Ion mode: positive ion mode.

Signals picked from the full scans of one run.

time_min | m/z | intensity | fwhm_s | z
17.99 | 714.577 | 1.2e1 | 6 | -
17.99 | 153.962 | 1.2e1 | 5 | -
17.99 | 125.473 | 9.1e0 | 8 | -
17.99 | 134.481 | 9.1e0 | 3 | -
18.00 | 409.800 | 1.7e1 | 4 | -
18.00 | 126.966 | 3.8e1 | 10 | -
18.00 | 236.946 | 1.0e1 | 6 | -
18.00 | 330.806 | 1.0e1 | 5 | -
18.01 | 156.974 | 5.4e1 | 6 | 1
18.01 | 140.965 | 2.5e1 | 8 | -
18.01 | 597.661 | 1.5e1 | 3 | -
18.01 | 404.818 | 1.1e1 | 6 | -
18.02 | 291.867 | 1.5e1 | 8 | -
18.02 | 102.094 | 1.2e1 | 4 | -
18.02 | 421.792 | 1.1e1 | 5 | -
18.02 | 274.878 | 1.1e1 | 3 | -
18.03 | 481.732 | 1.5e1 | 5 | -
18.03 | 364.807 | 1.3e1 | 6 | -
18.03 | 108.967 | 1.0e1 | 4 | -
18.04 | 260.884 | 3.0e1 | 4 | -
18.04 | 271.892 | 1.5e1 | 5 | -
18.04 | 139.015 | 1.4e1 | 3 | -
18.05 | 361.802 | 1.7e1 | 3 | -
18.05 | 414.758 | 1.6e1 | 4 | -
18.05 | 148.471 | 1.2e1 | 5 | -
18.05 | 187.958 | 8.1e0 | 4 | -
18.06 | 361.796 | 1.8e1 | 6 | -
18.06 | 642.641 | 1.0e1 | 5 | -
18.07 | 131.975 | 2.3e1 | 15 | -
18.07 | 238.380 | 1.6e1 | 14 | -
18.07 | 140.999 | 1.3e1 | 3 | -
18.07 | 125.974 | 8.1e0 | 6 | -
18.07 | 247.942 | 8.1e0 | 4 | -
18.08 | 185.986 | 2.2e1 | 4 | -
18.08 | 597.671 | 1.5e1 | 3 | -
18.08 | 180.998 | 1.4e1 | 2 | -
18.09 | 145.936 | 4.3e1 | 7 | -
18.09 | 117.938 | 2.9e1 | 8 | -
18.09 | 136.463 | 1.7e1 | 9 | -
18.09 | 176.974 | 1.5e1 | 4 | -
18.09 | 568.685 | 1.0e1 | 4 | -
18.09 | 521.712 | 8.1e0 | 3 | -
18.10 | 112.519 | 8.1e0 | 11 | -
18.11 | 244.876 | 4.1e1 | 7 | -
18.11 | 363.796 | 6.3e1 | 9 | -
18.11 | 171.996 | 3.2e1 | 6 | -
18.12 | 304.899 | 3.4e1 | 8 | -
18.12 | 155.992 | 1.9e1 | 3 | -
18.13 | 480.732 | 3.4e1 | 5 | -
18.13 | 512.842 | 2.4e1 | 6 | -
18.13 | 406.809 | 2.3e1 | 4 | -
18.13 | 140.994 | 1.9e1 | 4 | -
18.14 | 318.804 | 3.5e1 | 13 | -
18.14 | 112.020 | 2.2e1 | 5 | -
18.14 | 365.793 | 9.5e0 | 4 | -
18.14 | 124.962 | 9.1e0 | 3 | -
18.15 | 115.972 | 4.5e1 | 16 | -
18.15 | 109.965 | 8.1e0 | 10 | -
18.16 | 263.873 | 4.8e1 | 21 | -
18.16 | 217.863 | 2.0e1 | 3 | -
18.16 | 361.799 | 1.7e1 | 4 | -
18.16 | 100.935 | 1.0e1 | 4 | -
18.17 | 108.964 | 1.1e1 | 11 | -
18.20 | 126.978 | 1.5e1 | 3 | -
18.22 | 218.877 | 1.4e1 | 5 | -
18.22 | 117.942 | 3.1e1 | 3 | -
18.22 | 139.022 | 8.6e0 | 6 | -
18.23 | 259.891 | 3.9e1 | 6 | -
18.24 | 217.867 | 1.5e1 | 5 | -
18.24 | 125.973 | 1.0e1 | 4 | -
18.26 | 363.799 | 4.6e1 | 5 | -
18.26 | 334.869 | 9.1e0 | 5 | -
18.27 | 143.965 | 5.1e1 | 19 | -
18.27 | 305.900 | 1.6e1 | 6 | -
18.27 | 107.961 | 9.1e0 | 4 | -
18.27 | 153.953 | 8.1e0 | 4 | -
18.27 | 112.962 | 3.2e1 | 4 | -
18.27 | 285.895 | 1.6e1 | 3 | -
18.27 | 186.427 | 8.1e0 | 2 | -
18.28 | 193.930 | 1.4e1 | 11 | -
18.29 | 183.985 | 8.4e0 | 5 | -
18.30 | 115.968 | 3.2e1 | 10 | -
18.32 | 155.001 | 4.1e1 | 4 | -
18.32 | 112.964 | 2.6e1 | 4 | -
18.32 | 318.805 | 2.1e1 | 6 | -
18.32 | 149.958 | 1.5e1 | 5 | -
18.32 | 235.883 | 1.5e1 | 7 | -
18.33 | 111.972 | 4.0e1 | 6 | -
18.34 | 145.937 | 4.7e1 | 12 | -
18.35 | 131.974 | 1.8e1 | 4 | -
18.35 | 163.945 | 1.6e1 | 9 | -
18.36 | 135.946 | 1.4e1 | 2 | -
18.38 | 256.898 | 1.3e1 | 4 | -
18.41 | 287.899 | 2.7e1 | 6 | -
18.43 | 124.955 | 8.1e0 | 10 | -
18.43 | 115.975 | 1.8e1 | 2 | -
18.43 | 111.023 | 1.4e1 | 5 | -
18.45 | 139.967 | 4.8e1 | 3 | -
18.45 | 276.909 | 1.5e1 | 4 | -
18.45 | 184.988 | 1.3e1 | 6 | -
